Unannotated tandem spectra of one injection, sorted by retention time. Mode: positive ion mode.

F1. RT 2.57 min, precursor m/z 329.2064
mz,intensity
89.059,85
90.063,6
99.043,6
107.069,5
133.085,88
134.090,7
177.111,43
195.122,5
221.134,7
239.151,10
283.174,5
327.201,100
329.205,7

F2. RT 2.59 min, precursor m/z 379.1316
mz,intensity
319.134,12
377.141,100
379.134,23

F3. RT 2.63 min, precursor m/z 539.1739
mz,intensity
126.944,5
140.064,6
186.004,6
196.957,8
197.099,6
212.922,10
241.106,8
254.938,6
257.124,5
287.135,6
319.195,5
328.014,5
333.085,5
375.196,6
394.103,6
412.999,5
419.047,5
419.188,5
419.231,10
438.255,7
439.249,9
445.134,7
487.104,5
501.758,14
504.544,6
515.531,7
536.136,6
539.170,100

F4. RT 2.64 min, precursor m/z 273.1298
mz,intensity
116.068,13
143.084,5
147.075,5
176.064,6
183.101,8
190.940,7
191.170,7
193.118,6
198.134,6
228.997,8
239.074,5
243.116,8
250.916,8
273.132,100

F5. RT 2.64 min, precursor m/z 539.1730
mz,intensity
109.064,7
209.089,9
215.140,8
230.105,10
263.127,6
279.106,8
288.145,5
297.027,10
301.981,7
304.990,6
322.931,9
328.108,8
341.138,7
377.143,7
419.230,11
437.007,7
439.063,8
461.230,7
468.101,8
477.204,6
488.556,8
492.087,6
495.216,9
513.122,8
532.082,6
537.202,7
537.261,9
539.173,100

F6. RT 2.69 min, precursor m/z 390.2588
mz,intensity
89.059,33
133.084,39
177.111,20
221.137,5
371.227,100
372.230,24
373.233,5
388.253,19

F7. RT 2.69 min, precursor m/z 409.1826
mz,intensity
349.181,10
407.188,100
409.184,19

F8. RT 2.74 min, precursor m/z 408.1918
mz,intensity
349.183,56
349.229,3
350.189,12
397.956,4
408.192,100

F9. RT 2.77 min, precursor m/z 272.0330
mz,intensity
92.049,12
108.044,12
156.010,100
157.013,7
158.005,5
272.034,6

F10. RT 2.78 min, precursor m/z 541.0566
mz,intensity
108.048,7
116.022,5
117.025,4
156.010,36
157.010,6
158.009,7
177.971,9
227.100,12
269.109,5
270.988,6
271.030,100
272.033,20
273.025,13
274.112,4
286.122,4
308.223,5
315.176,6
315.995,4
374.995,6
376.153,6
423.227,4
515.054,5
527.221,7
532.907,4

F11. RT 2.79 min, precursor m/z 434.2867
mz,intensity
89.059,36
133.085,40
177.111,21
221.138,6
415.253,100
416.256,21
417.257,5
432.280,31

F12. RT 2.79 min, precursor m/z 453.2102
mz,intensity
393.212,10
451.213,73
453.209,100

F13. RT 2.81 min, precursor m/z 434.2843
mz,intensity
89.059,34
133.085,39
177.111,20
221.137,6
371.227,4
415.253,100
416.257,25
417.259,4
432.278,30

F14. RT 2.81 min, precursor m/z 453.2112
mz,intensity
393.210,12
451.215,100
453.215,7

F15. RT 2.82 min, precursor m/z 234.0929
mz,intensity
87.042,6
95.082,6
117.043,12
120.024,7
143.004,6
145.016,12
146.040,18
148.055,14
159.031,5
161.064,26
163.026,19
169.933,7
175.073,9
177.007,6
177.045,5
181.012,7
183.078,28
185.913,6
189.040,5
197.041,5
198.087,6
205.016,6
205.090,34
207.018,4
215.150,6
224.014,5
234.092,100

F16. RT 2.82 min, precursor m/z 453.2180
mz,intensity
393.209,13
451.214,100
453.220,6

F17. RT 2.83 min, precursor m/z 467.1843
mz,intensity
349.182,4
407.188,21
465.194,100
467.189,16

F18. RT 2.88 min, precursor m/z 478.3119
mz,intensity
89.059,28
133.085,37
177.111,19
221.136,7
459.280,100
460.283,22
461.284,4
476.306,56

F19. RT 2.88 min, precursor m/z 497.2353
mz,intensity
121.099,2
195.098,2
197.055,2
201.051,2
205.012,2
269.919,2
271.078,2
299.114,1
299.173,2
317.207,2
331.209,2
341.134,2
355.196,2
357.031,2
357.064,2
361.119,2
436.177,2
437.236,5
441.504,2
454.853,2
467.231,2
491.339,2
495.174,2
495.241,36
497.239,100

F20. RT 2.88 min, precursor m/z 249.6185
mz,intensity
89.059,9
124.059,12
132.093,9
139.048,8
145.017,18
150.132,8
158.019,13
160.085,7
161.064,58
163.031,14
169.056,8
174.073,28
183.082,17
184.079,8
189.038,13
191.066,9
202.182,8
205.087,23
207.031,10
207.052,37
208.108,13
212.232,8
218.094,12
222.946,7
226.093,7
227.103,100
233.066,45
244.054,10

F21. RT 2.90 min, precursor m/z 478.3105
mz,intensity
89.059,53
133.084,43
134.089,4
177.111,26
221.138,9
459.279,100
460.284,22
461.281,5
476.306,50

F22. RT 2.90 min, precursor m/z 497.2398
mz,intensity
437.234,11
495.241,100
497.242,6

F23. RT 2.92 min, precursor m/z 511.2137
mz,intensity
393.208,4
451.214,17
509.219,100
511.216,13

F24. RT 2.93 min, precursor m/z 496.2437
mz,intensity
437.236,50
438.237,11
439.241,3
496.244,100

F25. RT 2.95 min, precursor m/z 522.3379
mz,intensity
89.059,31
133.085,35
177.111,20
221.137,7
265.163,4
503.306,100
504.309,23
505.313,5
520.332,98
522.338,7

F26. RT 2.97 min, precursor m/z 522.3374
mz,intensity
89.059,31
133.085,33
177.111,18
221.138,7
265.162,5
503.307,100
504.310,24
505.311,5
520.332,89
522.337,5

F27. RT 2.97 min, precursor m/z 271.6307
mz,intensity
115.001,15
129.042,13
137.093,11
145.017,23
148.060,14
151.043,12
161.066,25
163.024,21
174.072,12
177.058,12
183.075,24
186.859,14
187.026,18
189.040,30
195.089,14
205.082,11
207.052,28
218.100,14
227.106,100
233.070,70
239.174,11
240.117,18
249.060,13
249.118,73
250.118,12
251.080,47
251.113,16
262.127,11

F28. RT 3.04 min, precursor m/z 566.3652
mz,intensity
89.059,23
133.084,25
177.111,13
221.136,4
547.332,67
548.334,15
549.338,4
564.359,100
566.367,5

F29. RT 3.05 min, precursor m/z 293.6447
mz,intensity
89.904,15
126.045,9
145.017,36
161.068,36
163.027,29
174.064,17
183.078,12
189.045,41
193.978,12
196.089,11
205.095,9
207.053,19
218.006,10
218.097,12
233.039,10
233.070,23
234.075,15
240.104,13
249.113,26
251.082,42
252.863,10
253.096,15
259.084,16
271.132,100
272.130,11
276.128,12
277.094,98
278.100,11

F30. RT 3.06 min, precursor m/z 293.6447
mz,intensity
89.059,13
93.919,20
95.014,16
129.047,17
137.093,13
143.109,13
144.076,13
145.015,24
149.095,13
154.080,13
160.054,15
179.977,14
181.040,12
183.075,27
187.072,18
189.040,47
192.866,13
196.085,14
207.053,13
218.094,14
218.136,14
233.071,21
246.256,21
249.121,31
251.096,20
271.130,100
277.095,47
282.036,13

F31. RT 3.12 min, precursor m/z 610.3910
mz,intensity
89.059,37
133.085,30
177.111,16
591.358,44
592.363,13
608.385,100
610.387,7

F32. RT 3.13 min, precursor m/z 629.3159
mz,intensity
80.049,2
100.887,3
133.092,3
145.006,2
177.104,2
211.041,2
233.059,2
260.981,1
270.990,2
281.054,2
307.043,2
315.157,6
325.116,1
366.141,2
413.064,2
449.002,2
456.815,2
478.945,2
481.076,2
483.159,2
487.088,2
549.230,2
558.262,2
567.483,2
624.744,2
626.002,2
627.323,15
629.313,100

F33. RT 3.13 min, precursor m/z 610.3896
mz,intensity
89.059,18
133.085,20
177.112,8
591.359,43
592.361,14
608.384,100
610.390,7

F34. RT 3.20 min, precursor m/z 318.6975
mz,intensity
80.053,20
89.059,100
102.066,18
111.072,5
124.079,20
131.068,6
133.085,99
134.089,9
146.093,5
155.099,16
177.111,44
199.124,9
221.138,6

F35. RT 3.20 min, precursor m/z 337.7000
mz,intensity
89.058,100
99.986,10
133.086,78
144.074,69
145.016,24
163.028,27
166.091,62
174.070,20
177.105,11
183.079,14
188.104,64
207.053,33
210.120,31
233.069,26
240.107,11
240.125,12
251.078,30
254.147,11
262.123,10
265.176,13
276.163,14
277.093,25
290.760,10
315.156,22
316.155,11
319.203,10
329.191,39
329.686,20

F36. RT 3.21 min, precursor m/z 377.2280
mz,intensity
89.059,76
90.058,10
99.042,6
107.067,4
127.071,4
133.085,100
134.088,5
145.083,5
148.093,7
177.109,23
178.117,5
183.113,10
189.111,6
192.115,8
195.124,11
221.136,9
233.140,4
245.738,6
260.104,4
283.172,9
302.124,4
321.203,4
327.201,6
371.222,5

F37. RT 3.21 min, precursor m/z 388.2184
mz,intensity
80.055,7
89.059,100
101.056,16
133.085,41
137.065,12
146.094,7
147.097,7
150.077,7
166.089,8
177.033,7
177.111,16
194.101,18
217.109,9
225.119,7
239.147,7
285.113,7
299.161,7
305.155,10
339.172,7
349.180,27
350.203,6
355.212,6
361.186,7
366.206,15
377.230,21
377.733,18
383.231,7
388.219,13

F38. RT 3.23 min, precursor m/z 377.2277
mz,intensity
86.054,8
89.058,90
101.055,15
133.085,100
139.080,8
145.081,11
170.099,14
177.110,50
183.118,33
199.116,8
202.018,8
207.124,7
214.135,12
221.139,10
233.132,13
236.143,9
239.144,10
241.139,7
249.879,7
252.140,8
274.138,7
275.047,9
283.178,9
292.008,7
295.175,13
353.361,7
371.205,10
375.205,9

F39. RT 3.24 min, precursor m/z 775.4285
mz,intensity
89.062,2
177.109,2
203.128,2
234.103,2
302.007,2
309.074,2
325.142,2
331.953,2
337.373,3
394.990,2
431.032,2
431.150,2
437.326,2
497.173,2
575.124,2
595.190,2
597.121,2
611.606,3
622.012,3
658.199,2
679.421,2
691.064,2
699.244,2
754.446,2
755.353,2
771.485,12
772.482,4
775.428,100

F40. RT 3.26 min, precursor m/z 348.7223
mz,intensity
80.054,8
87.042,9
89.059,94
90.063,9
102.067,10
117.098,6
124.080,14
131.070,4
133.084,100
134.088,7
144.077,28
155.097,17
166.090,18
168.107,11
175.091,8
177.112,37
188.103,22
199.126,6
200.126,5
210.118,10
217.108,5
221.136,17
243.148,5
283.169,6
318.196,6
340.211,14
340.708,6
347.172,24

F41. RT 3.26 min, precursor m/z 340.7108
mz,intensity
80.054,14
87.042,7
89.059,100
90.062,5
102.067,16
124.080,23
133.084,81
134.088,6
146.093,8
155.098,30
177.111,43
221.139,6

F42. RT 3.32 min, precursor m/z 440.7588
mz,intensity
87.042,11
89.058,100
90.060,9
133.084,89
177.113,29
189.045,7
194.100,8
199.123,11
203.108,13
216.117,8
221.137,9
261.132,10
291.159,10
305.155,16
350.180,7
393.211,16
394.211,12
399.238,9
405.207,9
410.238,15
421.252,40
421.754,7
429.769,7
432.245,83
432.750,30
433.245,13
433.738,8
437.231,10

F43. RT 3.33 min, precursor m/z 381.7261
mz,intensity
89.058,100
90.063,6
102.067,5
133.085,60
134.087,8
144.076,42
155.099,4
166.086,52
173.076,6
177.112,27
188.102,44
210.115,27
221.135,14
232.129,24
254.141,22
265.164,6
351.204,5
362.223,17
362.721,13
371.230,6
373.210,50
373.714,21
374.213,4

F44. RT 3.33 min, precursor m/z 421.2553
mz,intensity
87.039,10
89.059,94
101.059,20
117.073,6
131.066,5
133.085,100
134.087,9
145.085,19
170.103,9
175.093,7
177.111,45
178.107,4
189.109,8
192.116,6
195.112,8
199.120,6
207.119,5
214.124,4
221.142,8
236.144,8
239.147,12
252.149,5
283.170,9
295.177,5
320.191,5
371.229,6
379.761,4
383.225,4

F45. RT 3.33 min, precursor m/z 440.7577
mz,intensity
87.002,8
89.058,67
133.084,100
145.085,12
177.113,35
179.123,9
189.046,9
207.050,10
217.106,10
221.134,8
225.119,15
236.145,18
239.145,9
349.183,21
371.222,8
377.225,9
388.223,9
393.207,21
406.214,10
418.213,13
421.248,28
421.766,13
423.255,8
429.762,17
430.264,10
432.246,51
432.742,23
437.231,19

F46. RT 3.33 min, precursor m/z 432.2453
mz,intensity
87.046,6
89.058,79
90.062,9
101.061,10
131.075,8
133.085,100
145.087,12
150.081,7
172.087,8
173.081,6
173.098,7
177.113,19
221.137,8
236.140,11
239.152,6
258.157,9
261.123,7
305.159,9
317.152,6
349.182,7
361.184,8
372.185,7
383.224,6
393.207,6
400.746,7
410.244,6
421.252,8
421.753,19

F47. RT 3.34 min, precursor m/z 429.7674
mz,intensity
89.059,100
90.064,9
131.069,8
133.084,68
177.110,11
178.115,11
181.089,7
183.111,11
189.114,13
192.118,8
203.113,8
214.135,11
222.134,10
239.147,9
261.129,12
283.171,7
317.174,7
327.200,10
340.205,10
349.191,12
361.182,11
405.220,7
415.247,9
421.257,21
421.757,20
424.264,7
427.255,9
429.770,8

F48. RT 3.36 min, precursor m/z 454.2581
mz,intensity
87.043,7
89.058,100
101.059,14
133.084,76
134.089,7
145.085,16
177.112,31
189.110,12
192.122,5
214.127,7
216.118,6
217.103,8
221.139,7
261.132,11
269.151,5
283.176,8
305.153,12
349.183,12
393.206,15
405.201,11
415.258,6
432.249,5
437.236,18
443.267,22
443.765,8
449.240,11
452.284,6
454.256,22

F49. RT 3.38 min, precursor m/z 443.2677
mz,intensity
89.058,100
90.063,6
101.057,5
131.070,4
133.085,56
145.088,10
155.102,12
161.100,6
177.109,33
189.114,8
195.119,7
215.125,5
221.136,11
236.145,9
239.151,8
280.176,4
283.172,6
371.233,7
435.264,4
443.265,7

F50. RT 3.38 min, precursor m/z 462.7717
mz,intensity
89.059,99
99.045,8
113.059,8
132.101,7
133.084,100
134.091,8
177.110,34
189.044,8
189.108,8
236.144,10
261.124,12
273.130,8
280.174,8
291.161,8
305.156,16
312.165,7
313.679,15
349.185,9
357.708,13
393.222,14
437.237,17
443.264,33
443.770,14
449.240,9
451.780,9
454.259,68
454.761,39
455.252,15

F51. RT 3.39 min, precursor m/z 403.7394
mz,intensity
89.059,100
90.065,5
103.037,8
122.065,7
133.084,85
144.077,45
155.102,7
166.089,40
173.079,10
177.112,28
183.075,6
188.102,33
195.093,18
199.092,5
199.123,9
210.114,21
221.140,21
232.127,26
254.143,23
277.089,5
309.192,6
351.203,4
381.695,6
384.238,17
384.741,8
395.229,66
395.721,13
402.212,7

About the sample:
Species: Homo sapiens
Mass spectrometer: maXis
Study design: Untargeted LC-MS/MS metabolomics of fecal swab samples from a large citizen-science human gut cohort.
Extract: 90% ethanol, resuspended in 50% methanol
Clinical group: unhealthy (not otherwise specified)
Material: feces
Title: AmericanGut3K dataset
